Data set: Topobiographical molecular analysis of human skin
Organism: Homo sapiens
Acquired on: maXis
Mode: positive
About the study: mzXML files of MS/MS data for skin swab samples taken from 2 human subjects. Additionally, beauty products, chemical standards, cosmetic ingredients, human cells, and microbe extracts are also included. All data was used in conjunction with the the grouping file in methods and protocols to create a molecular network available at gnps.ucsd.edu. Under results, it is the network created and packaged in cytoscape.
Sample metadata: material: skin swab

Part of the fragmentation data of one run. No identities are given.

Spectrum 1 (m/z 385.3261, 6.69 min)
mz,intensity
100.9929,44
102.0696,38
111.0780,47
117.0893,61
133.0870,100
144.0732,58
155.0963,42
177.1120,88
189.0477,67
199.8536,35
207.0540,79
228.1280,32
233.0657,32
234.0669,33
239.1803,33
251.0807,42
293.1528,36
328.6540,36

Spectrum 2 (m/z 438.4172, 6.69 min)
mz,intensity
133.0866,12
151.0964,5
155.0963,3
175.1008,3
177.1121,8
183.2088,4
221.1403,5
239.1489,65
240.1531,7
243.1534,3
271.2622,8
315.2848,3
340.2157,4
340.7081,3
377.3325,5
421.3523,100
422.3573,32
423.3588,6

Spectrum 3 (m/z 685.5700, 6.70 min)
mz,intensity
133.0852,83
177.1107,100
179.1281,16
183.2094,22
199.1369,22
221.1394,50
222.1438,15
239.1464,16
265.1659,31
266.1700,16
271.2612,29
309.1915,29
310.1961,16
315.2910,57
353.2153,31
415.2538,16
503.3063,83
641.4861,16

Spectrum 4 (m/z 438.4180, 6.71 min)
mz,intensity
127.1489,5
133.0855,27
177.1104,12
183.2152,8
195.1246,7
199.1205,5
221.1378,4
227.2388,5
239.1486,100
240.1503,12
241.1597,4
271.2591,5
315.2909,5
351.2017,3
406.2559,5
421.3519,98
422.3567,21
423.3592,8

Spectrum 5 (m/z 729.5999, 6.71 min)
mz,intensity
117.0921,22
133.0852,100
161.1176,26
177.1116,97
183.2102,30
220.1186,24
221.1388,49
227.2350,32
265.1637,42
271.2674,46
309.1885,37
315.2858,30
353.2155,41
387.1819,23
397.2405,27
398.2571,26
547.3295,55
548.3332,36

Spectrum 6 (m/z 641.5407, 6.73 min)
mz,intensity
133.0863,45
177.1119,36
183.2121,14
221.1388,24
265.1649,15
271.2605,13
272.2654,8
315.2876,34
316.2871,7
325.1982,82
326.2023,19
327.1999,7
337.1042,100
338.1076,24
341.1725,24
342.1727,10
415.2504,11
459.2772,41

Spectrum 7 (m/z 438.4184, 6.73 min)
mz,intensity
99.1178,3
113.1297,5
133.0857,14
134.0859,7
151.0947,3
155.0963,4
177.1101,13
183.2098,6
195.1228,4
221.1396,4
239.1478,100
240.1521,17
241.1550,4
271.2646,3
377.3285,4
421.3510,97
422.3539,23
423.3531,4

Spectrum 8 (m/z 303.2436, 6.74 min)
mz,intensity
89.0227,10
107.0377,5
107.0695,10
113.1261,6
144.9167,5
145.0860,100
146.0896,7
156.1826,5
163.0972,5
173.0797,9
185.0803,5
193.0984,5
201.1475,51
202.1507,5
265.2620,5
276.0290,5
284.1811,5
287.1988,6

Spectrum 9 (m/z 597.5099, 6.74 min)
mz,intensity
131.0712,23
133.0851,100
175.0933,16
177.1114,60
178.1133,12
183.2094,36
221.1378,33
227.2362,19
265.1642,24
267.1805,16
271.2631,24
272.2645,11
283.1776,15
309.1859,17
315.2891,30
415.2536,94
416.2556,26
553.4336,13

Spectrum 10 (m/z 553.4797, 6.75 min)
mz,intensity
113.1300,12
127.1470,14
133.0860,90
134.0851,12
161.1177,13
177.1121,96
183.2102,11
221.1363,34
265.1630,37
271.2640,20
272.2676,11
283.1758,22
309.1918,16
315.2873,16
327.1991,18
371.2286,100
372.2349,26
509.4106,14

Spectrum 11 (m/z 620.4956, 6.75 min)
mz,intensity
133.0867,41
146.0895,39
178.1146,70
204.9874,45
298.1712,46
301.8421,48
304.2143,54
331.1310,45
337.1001,43
365.6891,45
377.1879,46
385.2426,48
405.2333,48
557.2920,48
616.4954,57
617.4951,100
618.9171,43
618.9878,50

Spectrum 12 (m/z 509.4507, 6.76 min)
mz,intensity
113.1301,6
117.0941,6
131.0714,7
133.0855,77
134.0871,13
177.1111,41
183.2114,12
221.1387,22
227.2409,8
239.1500,17
265.1680,6
271.2620,14
283.1732,6
309.1885,5
315.2875,22
327.2010,100
328.2049,14
421.3614,5

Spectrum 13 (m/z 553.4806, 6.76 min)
mz,intensity
118.0939,9
133.0862,63
175.0953,8
177.1130,54
183.2092,11
221.1382,23
227.2379,11
239.1467,8
265.1660,13
271.2613,15
272.2630,11
283.1724,13
315.2902,14
327.2050,9
371.2281,100
372.2299,33
465.3810,10
509.4008,10

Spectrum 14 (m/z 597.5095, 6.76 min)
mz,intensity
133.0860,65
134.0887,16
177.1114,71
178.1135,15
221.1373,47
227.1979,15
227.2356,22
239.1440,14
255.2299,22
265.1662,30
271.2629,31
315.2862,22
316.2955,16
327.1996,22
371.2279,29
415.2536,100
416.2578,27
553.4393,21

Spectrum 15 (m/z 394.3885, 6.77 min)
mz,intensity
93.0715,2
102.0675,2
107.0701,3
113.0965,2
133.0866,16
135.0943,2
141.1669,2
151.0914,3
177.1110,9
184.2130,2
195.1226,100
196.1268,9
197.1288,2
241.1367,2
292.1663,2
315.2927,3
377.3255,51
378.3307,13

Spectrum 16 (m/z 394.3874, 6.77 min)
mz,intensity
98.0642,1
113.1322,2
127.1484,2
133.0860,19
151.0982,4
177.1123,6
183.2101,1
195.1230,100
196.1274,10
197.1304,1
223.1542,2
333.3008,1
377.3261,43
378.3318,15
379.3324,4

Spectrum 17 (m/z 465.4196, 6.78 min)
mz,intensity
133.0853,66
134.0887,7
151.0965,4
155.0938,4
177.1123,38
178.1131,6
183.2111,13
195.1212,15
221.1363,6
227.2349,9
239.1474,16
255.1283,5
265.1654,5
271.2641,14
283.1753,100
284.1775,13
311.1633,5
315.2852,8

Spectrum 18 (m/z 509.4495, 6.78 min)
mz,intensity
127.1481,14
133.0865,88
177.1118,64
178.1172,9
183.2117,10
184.2171,9
195.1206,9
221.1384,19
227.2390,11
239.1462,16
265.1663,10
271.2588,8
283.1750,33
309.1903,11
315.2858,16
327.1991,100
328.2072,17
421.3507,12

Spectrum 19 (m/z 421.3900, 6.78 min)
mz,intensity
74.9359,4
89.0599,4
106.0465,4
113.1332,6
125.1356,4
133.0860,46
134.0887,7
151.0964,6
175.0973,5
177.1120,21
183.2087,9
195.1227,13
221.1426,6
239.1487,100
240.1541,13
252.1756,4
271.2597,5
391.2049,4

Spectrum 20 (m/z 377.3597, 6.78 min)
mz,intensity
100.9918,5
107.0733,5
111.1178,4
114.1371,4
127.1498,5
128.1539,4
133.0847,30
145.0149,4
151.0989,6
177.1122,7
183.2169,8
184.2158,4
195.1235,100
196.1249,16
217.0645,4
272.2712,4
285.1640,4
343.2625,5

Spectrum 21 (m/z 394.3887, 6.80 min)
mz,intensity
107.0706,2
113.1309,3
127.1465,2
128.1516,1
133.0852,14
151.0967,3
177.1121,11
178.1145,2
183.2105,4
195.1230,100
196.1259,8
197.1287,2
271.2621,3
315.2863,2
377.3263,58
378.3274,20
379.3327,3
392.3136,2

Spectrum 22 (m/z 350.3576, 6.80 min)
mz,intensity
105.0314,2
107.0665,2
127.1470,2
133.0855,17
134.0873,3
136.9539,3
151.0964,100
152.0995,10
180.9918,2
183.2127,8
227.2309,5
230.1533,3
257.0053,2
283.1598,2
333.2988,30
334.3031,7
335.3076,3
338.7027,2

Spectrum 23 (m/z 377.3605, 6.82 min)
mz,intensity
107.0706,5
111.1129,3
113.1325,3
114.1391,4
127.1467,5
131.0873,3
133.0849,33
134.0909,10
139.1427,4
151.0950,10
177.1093,10
183.2128,5
184.2157,7
195.1228,100
196.1254,7
281.2260,4
339.1052,4
370.3001,4

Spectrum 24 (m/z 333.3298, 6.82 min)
mz,intensity
89.0571,6
105.0346,30
107.0685,7
107.0870,7
113.1367,7
133.0872,22
141.1644,6
145.1011,8
149.0607,100
150.0624,6
151.0670,7
151.0966,92
152.1018,13
214.0927,6
227.0840,6
279.2091,8
305.8900,7
331.1852,8

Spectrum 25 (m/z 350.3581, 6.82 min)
mz,intensity
89.0590,2
113.1369,2
127.1483,4
128.1538,2
133.0857,10
151.0962,100
152.1006,9
223.1167,3
226.1562,3
257.1041,3
271.2614,4
277.1499,3
320.2737,3
332.2716,2
333.2992,27
333.3561,3
334.3041,8
348.2086,3

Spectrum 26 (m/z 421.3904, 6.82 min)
mz,intensity
113.1303,11
129.0240,7
133.0849,67
141.1693,8
157.1008,7
177.1113,25
189.1268,7
195.1223,8
196.1299,7
201.9924,7
213.0800,7
216.9326,7
227.2428,10
239.1495,100
240.1489,14
241.1539,9
354.2336,7
377.2843,7

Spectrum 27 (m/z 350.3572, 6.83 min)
mz,intensity
95.0828,4
107.0747,4
113.1310,7
127.1485,6
133.0862,12
151.0967,100
152.0991,13
153.0965,4
166.1078,4
183.2131,7
184.2166,9
226.0905,4
227.1680,4
256.1805,4
333.2991,35
334.2977,9
336.6933,4
340.1899,4

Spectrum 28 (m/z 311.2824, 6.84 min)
mz,intensity
122.1006,96
123.0802,96
125.0911,79
149.0602,79
155.1012,79
239.9588,79
248.8385,100
255.0426,79
293.1782,67
297.7079,100
309.1382,79

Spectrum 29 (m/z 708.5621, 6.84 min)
mz,intensity
146.0967,4
177.1183,3
249.0612,6
261.1656,3
306.8506,4
319.1860,4
353.2278,4
365.1374,100
366.1387,30
366.2179,4
367.1394,3
369.2298,3
383.2162,4
675.4990,4
704.5381,4
705.3915,4
705.5449,9
706.4796,4

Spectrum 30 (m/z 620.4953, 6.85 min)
mz,intensity
102.0675,75
118.0939,48
119.0855,43
124.0814,42
193.0764,47
209.0580,42
214.8411,42
227.2399,40
265.1714,40
337.1042,42
337.2772,40
365.1355,42
464.2254,42
467.6931,40
532.2720,42
548.6542,45
599.4525,67
617.4911,100

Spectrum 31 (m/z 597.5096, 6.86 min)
mz,intensity
127.1471,12
133.0858,73
177.1101,40
183.2105,54
221.1378,20
227.2371,14
265.1647,29
266.1825,15
271.2647,20
283.1698,16
309.1869,22
311.2194,12
315.2885,43
371.2288,26
415.2498,100
416.2552,33
417.2603,12
575.2700,12

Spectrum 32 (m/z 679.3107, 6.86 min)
mz,intensity
117.0677,2
144.0970,3
168.1047,3
183.0572,3
215.1355,3
223.1495,2
227.2339,2
271.2078,3
283.2669,4
315.1813,2
337.1060,47
338.1080,9
358.0795,3
365.1354,100
366.1385,23
369.8947,2
474.3640,2
635.3940,3

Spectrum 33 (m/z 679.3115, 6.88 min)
mz,intensity
107.0850,4
124.0814,3
127.0757,3
177.1156,3
212.8495,3
271.1750,3
337.1039,56
338.1070,15
365.0734,4
365.1363,100
366.1382,28
367.1417,9
380.7758,3
602.7476,3
631.3558,3
636.6422,3
677.4616,5
677.5021,3

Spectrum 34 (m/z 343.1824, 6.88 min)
mz,intensity
105.0340,41
106.0347,5
133.1349,4
159.1158,5
163.0745,100
164.0783,18
165.0716,4
173.1559,4
181.0560,4
185.0451,4
239.1617,4
267.0590,4
272.1646,4
297.1692,4
323.0694,4
323.2802,4
324.3582,4
343.1813,5

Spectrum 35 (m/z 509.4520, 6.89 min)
mz,intensity
133.0857,65
163.1105,8
177.1112,34
183.2089,19
184.2130,11
191.1364,9
195.1244,13
221.1382,36
239.1540,19
240.1590,9
271.2643,13
283.1737,28
315.2904,12
327.1998,100
328.2005,35
367.1619,8
465.3768,11
480.4369,9

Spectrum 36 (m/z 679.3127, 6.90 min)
mz,intensity
189.0886,3
199.1300,3
203.0959,4
217.1553,3
265.1616,3
285.8392,3
331.2215,4
337.1049,42
337.2662,3
338.1075,12
365.1365,100
366.1402,27
367.1360,5
385.2933,3
386.2188,3
465.2283,3
567.3150,3
677.4789,14

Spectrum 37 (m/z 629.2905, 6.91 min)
mz,intensity
102.0675,53
133.0822,42
175.1299,47
189.1461,49
195.1261,47
232.1393,42
261.1072,100
265.2006,40
311.2580,53
314.6768,44
315.1778,40
332.2029,44
340.1093,40
350.2355,40
351.2017,47
410.1269,40
411.3639,42
595.3658,44

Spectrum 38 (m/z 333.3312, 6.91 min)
mz,intensity
105.0342,39
106.0405,9
107.0871,8
133.9505,6
137.9819,8
141.1622,6
149.0600,100
150.0616,23
151.0649,8
151.0964,39
162.9862,8
163.0294,7
181.1122,8
260.1545,8
261.2588,7
293.0370,9
316.2765,7
323.2125,9

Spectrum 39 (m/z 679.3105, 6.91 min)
mz,intensity
107.0862,6
111.0842,4
125.0978,4
173.1010,5
241.0781,4
280.0736,3
289.2443,4
337.1038,62
338.1069,13
339.1076,4
365.1354,100
366.1412,28
367.1388,9
369.2657,3
460.8390,4
677.3842,3
677.4784,27
677.5914,5

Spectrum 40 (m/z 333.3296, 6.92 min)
mz,intensity
105.0322,26
106.0343,3
119.0842,5
127.1469,7
133.0871,8
149.0598,100
150.0630,19
151.0954,27
152.0995,7
153.0923,4
154.1371,4
170.9757,5
184.2104,3
271.0050,4
295.0315,4
297.2520,4
315.2662,5
333.3303,4

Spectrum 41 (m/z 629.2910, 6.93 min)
mz,intensity
101.0258,60
105.0346,93
124.0815,60
163.0764,84
163.1081,51
243.1416,69
249.0990,62
261.1136,100
273.0709,49
296.1972,49
312.2727,53
336.8685,51
337.1021,64
338.1093,80
366.1990,64
386.2151,58
399.3755,60
624.3071,56

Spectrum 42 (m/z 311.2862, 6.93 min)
mz,intensity
105.0335,100
120.9172,42
123.0450,47
127.1117,42
133.1006,42
139.0725,42
158.0343,58
164.9210,42
183.1031,42
248.9954,42
251.1932,47
254.1069,44
309.1419,51

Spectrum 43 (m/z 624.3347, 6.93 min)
mz,intensity
105.0348,19
163.0746,100
164.0779,19
215.0423,11
221.1180,13
223.1555,9
255.2344,19
270.8413,9
311.2561,11
316.8709,9
337.1043,63
363.2828,9
388.3318,9
427.3541,11
470.6950,10
476.6838,10
621.4432,17
622.8326,9

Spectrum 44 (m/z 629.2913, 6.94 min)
mz,intensity
144.0755,39
146.0943,36
163.0722,40
200.1291,37
210.1231,47
243.1478,40
311.2511,36
317.7066,37
337.1037,57
338.1073,100
392.2517,43
409.1228,44
416.7609,40
455.3455,36
503.3162,41
595.4417,40
609.4390,40
612.4875,39

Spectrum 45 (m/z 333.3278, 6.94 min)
mz,intensity
105.0335,26
105.0681,6
106.0351,10
109.1025,7
133.0865,6
142.1632,6
149.0591,100
150.0646,11
151.0984,33
156.0908,6
227.0931,7
231.0531,6
247.1447,7
289.1396,5
301.1346,6
307.2095,6
315.2732,6
331.1963,7

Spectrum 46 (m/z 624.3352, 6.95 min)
mz,intensity
105.0338,28
163.0757,100
164.0793,14
210.1145,7
221.1206,19
234.1429,7
255.2338,24
256.2329,13
311.2608,14
337.1070,23
369.1338,18
427.1784,10
427.3546,8
453.3029,8
518.3514,8
620.4420,10
621.4442,11
622.4466,11

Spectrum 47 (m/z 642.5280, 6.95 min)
mz,intensity
112.0818,11
144.0708,10
206.1305,10
221.1420,19
227.1261,10
233.1310,10
255.2322,100
256.2341,35
317.1965,14
325.2006,22
337.1011,22
338.1051,24
353.2204,15
365.1392,20
366.1381,11
625.4610,31
626.4514,12
627.4619,14

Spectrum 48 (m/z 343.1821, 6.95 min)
mz,intensity
85.9661,4
95.0848,4
105.0332,53
106.0353,4
109.0298,4
117.0742,5
124.9889,4
128.0594,4
143.0037,4
163.0750,100
164.0792,13
177.1660,4
237.1491,5
309.1990,4
313.6725,5
340.7216,4
340.7586,4
343.1819,4

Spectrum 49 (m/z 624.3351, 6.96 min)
mz,intensity
105.0329,22
163.0762,100
164.0775,25
177.1089,5
221.1159,16
255.2316,11
270.8445,5
309.1639,5
311.2542,10
325.1990,5
337.1048,24
369.1311,26
370.1369,5
419.3359,6
427.1755,12
427.3539,5
513.2983,4
621.4445,8

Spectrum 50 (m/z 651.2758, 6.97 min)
mz,intensity
136.9539,3
163.0776,4
195.1150,4
219.0962,3
242.1875,3
265.1228,4
286.1788,4
337.1037,100
338.1081,28
339.1129,7
365.1366,18
366.1351,5
367.7489,3
409.2978,3
475.1307,4
571.6706,3
622.7727,3
649.4482,6

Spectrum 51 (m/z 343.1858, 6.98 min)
mz,intensity
105.0335,66
106.0342,10
135.1127,4
141.9641,4
149.0650,3
159.0324,2
163.0754,100
164.0783,11
189.1678,3
197.0302,4
285.1638,3
341.1621,3
341.2651,3
341.2972,3

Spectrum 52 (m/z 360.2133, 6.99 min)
mz,intensity
105.0333,30
106.0349,4
133.0385,1
162.9252,2
163.0756,100
164.0791,13
165.0822,2
199.1485,1
201.1455,1
251.2339,2
266.0980,1
279.1858,2
281.2492,2
295.2498,2
296.1763,2
317.2175,2
357.3160,2
358.2855,1

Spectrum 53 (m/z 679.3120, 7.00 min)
mz,intensity
131.0688,2
133.0842,4
186.1040,2
188.1056,3
232.1286,3
243.1542,3
250.8118,2
311.2907,3
312.2923,2
337.1045,41
338.1073,12
365.1352,100
366.1394,28
367.1396,6
669.4393,3
675.9666,7
676.4787,4
676.9795,3

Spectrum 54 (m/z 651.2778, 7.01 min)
mz,intensity
117.0913,7
177.1095,6
199.1211,4
215.1063,4
311.2926,6
327.7632,4
337.1047,100
338.1065,23
339.1101,4
343.2475,5
353.2150,5
365.1392,7
409.4424,4
500.2161,4
644.9514,9
645.4542,7
645.9547,5
648.4308,4

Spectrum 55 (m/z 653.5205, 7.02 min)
mz,intensity
133.0835,5
177.1076,3
231.2011,2
333.1819,3
337.1050,100
338.1073,30
339.1099,3
340.1137,5
365.1358,7
523.9884,3
571.2191,3
644.9461,7
645.4449,3
645.9668,2
646.4637,2
647.6961,3
651.4741,2
651.9635,3

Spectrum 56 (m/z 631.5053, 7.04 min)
mz,intensity
133.0857,12
223.1523,5
261.1078,33
300.2000,6
311.2943,6
312.2996,8
337.1032,10
365.1395,6
409.1241,28
410.1325,7
411.1324,5
507.1989,21
508.1976,6
622.9505,7
623.4448,5
625.9221,5
629.2373,100
629.4111,5

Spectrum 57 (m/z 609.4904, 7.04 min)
mz,intensity
102.0706,26
105.0345,45
111.0758,28
124.0816,24
133.0870,44
163.0777,100
164.0807,52
177.1112,56
221.1150,45
239.1524,30
395.3676,84
396.3619,43
471.9765,25
600.9178,80
601.4260,39
601.9243,54
603.3962,37
607.4164,27

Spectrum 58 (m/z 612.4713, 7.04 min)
mz,intensity
133.0850,15
144.0754,7
221.1395,13
311.2814,7
325.1238,7
333.1874,14
365.1415,10
377.2109,9
395.3689,27
396.3661,7
505.2981,12
600.9171,12
601.4195,17
603.3972,26
609.4351,68
609.9400,100
610.4402,31
610.9411,16

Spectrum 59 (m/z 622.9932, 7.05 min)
mz,intensity
105.0351,14
163.0747,100
164.0774,15
217.1054,11
221.1151,30
222.1200,16
307.1883,13
311.2937,21
326.1176,11
327.2028,11
337.1053,51
338.1072,11
365.1291,13
369.1298,24
395.3660,11
481.3480,13
607.2473,13
621.4059,11

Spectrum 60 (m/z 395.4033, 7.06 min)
mz,intensity
133.0908,23
145.1018,38
147.1158,16
159.1156,21
161.1328,13
173.1292,15
177.1091,13
187.1461,13
195.1223,100
196.1262,17
197.1335,11
213.1664,14
215.1812,13
255.2081,20
275.2759,13
289.2842,11
377.3231,47
378.3304,20

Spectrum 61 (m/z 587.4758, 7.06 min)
mz,intensity
113.9374,13
117.0917,16
125.0822,13
133.0849,47
195.1234,12
256.2726,13
282.1736,13
333.1848,17
337.1048,15
375.2017,13
377.2125,14
391.2243,13
432.0290,14
578.9159,100
579.4122,77
579.9110,20
581.3867,42
585.3850,22

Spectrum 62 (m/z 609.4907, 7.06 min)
mz,intensity
105.0354,23
117.0870,32
133.0857,47
144.0744,25
150.1349,23
159.1157,31
163.0743,100
311.2929,43
337.1071,32
366.1465,34
369.1364,21
395.3634,50
396.3716,28
438.9745,23
468.3036,25
476.8221,26
531.3863,24
592.2453,25

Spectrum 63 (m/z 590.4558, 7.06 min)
mz,intensity
109.0899,6
133.0869,15
199.1345,7
251.1551,9
289.1630,8
334.1841,8
337.1033,16
359.2239,7
365.1428,9
421.2392,7
578.9069,21
579.4155,22
579.9158,10
581.3846,26
587.4238,100
587.9246,100
588.4280,34
588.9268,10

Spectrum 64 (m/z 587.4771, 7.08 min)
mz,intensity
124.0792,34
132.0817,33
133.0853,88
159.1032,31
215.1704,33
292.1322,30
311.2614,35
333.1891,31
372.2001,37
375.2266,31
442.0793,34
443.3175,39
469.2335,34
578.9078,66
579.4090,100
579.9211,47
581.9001,33
584.4766,46

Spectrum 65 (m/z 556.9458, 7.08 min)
mz,intensity
133.0855,87
134.0925,61
141.1126,59
161.0476,52
285.1605,65
295.6950,98
371.7852,57
373.4362,63
377.2086,57
393.7926,61
397.2365,57
459.2828,100
528.8875,52
534.2828,52
553.8613,93
554.0393,52
555.3073,61
555.3588,83

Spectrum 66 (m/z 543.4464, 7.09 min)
mz,intensity
102.0662,11
117.0904,7
133.0852,17
177.1119,15
265.1639,7
276.1537,8
333.1877,8
337.1012,11
428.2503,6
436.7794,16
534.8834,100
535.3868,65
535.8881,22
536.3832,6
537.3604,25
537.8643,22
538.3649,9
540.4495,6

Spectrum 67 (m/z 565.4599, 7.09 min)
mz,intensity
124.0814,44
133.0893,51
134.0863,51
153.1292,46
166.0924,46
175.0973,44
208.1392,46
233.1703,44
251.1269,58
275.7186,46
331.1600,54
337.1202,47
365.1347,91
530.5075,46
556.8978,100
557.3912,86
557.8971,70
559.3779,95

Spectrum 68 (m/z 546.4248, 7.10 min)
mz,intensity
133.0869,10
177.1118,10
265.1661,6
276.1494,8
337.1055,10
436.7797,8
527.3680,6
534.8845,43
535.3853,33
535.8887,16
536.3915,9
537.3642,26
537.8663,14
538.3655,6
543.3978,95
543.8998,100
544.4001,35
544.9073,23

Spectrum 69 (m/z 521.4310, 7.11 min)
mz,intensity
117.0935,5
124.0802,6
133.0856,19
144.0755,11
177.1079,6
210.1183,5
285.2812,7
333.1841,9
349.7751,5
414.7611,5
504.3544,5
512.8730,100
513.3738,47
513.8715,20
514.3751,12
515.3492,41
515.8507,26
516.3590,7

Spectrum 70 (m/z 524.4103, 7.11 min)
mz,intensity
133.0844,12
177.1100,13
221.1354,6
232.1281,8
243.1526,10
285.2767,7
289.1632,8
333.1882,7
512.8702,47
513.3730,53
513.8752,27
515.3480,29
515.8514,26
516.3495,7
521.3853,100
521.8856,56
522.3875,38
522.8874,19

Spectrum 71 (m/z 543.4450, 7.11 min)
mz,intensity
95.0906,14
133.0857,25
221.1375,22
263.2002,15
375.1827,14
395.0247,14
400.2500,14
437.2811,14
465.3442,14
481.2654,15
520.0184,15
525.3686,21
534.8856,100
535.8742,22
537.3725,26
537.4265,15
537.8716,23
541.4070,19

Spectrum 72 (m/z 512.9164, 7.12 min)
mz,intensity
131.0714,56
133.0863,79
141.1646,54
177.1121,73
221.1440,63
243.1477,56
271.2046,54
276.1482,54
330.2345,58
352.7609,60
371.7876,79
406.7397,98
414.7581,96
415.2644,100
452.3932,67
504.8659,98
511.3044,92
511.3373,92

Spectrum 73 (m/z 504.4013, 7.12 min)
mz,intensity
133.0878,9
177.1119,14
181.0427,8
221.1356,17
254.1434,12
265.1585,8
285.2817,9
395.2216,14
406.2469,11
413.2856,14
471.3378,8
493.3340,59
493.8365,30
494.3413,11
501.3145,16
501.8492,100
502.3481,73
502.8557,23

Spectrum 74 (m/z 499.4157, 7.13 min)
mz,intensity
133.0862,12
177.1118,15
221.1386,5
232.1288,5
285.2750,8
349.7787,5
392.7487,8
393.2534,6
395.2252,9
395.7271,8
482.3471,4
490.8586,100
491.3600,59
491.8606,18
492.3596,6
493.3353,36
493.8359,18
494.3410,6
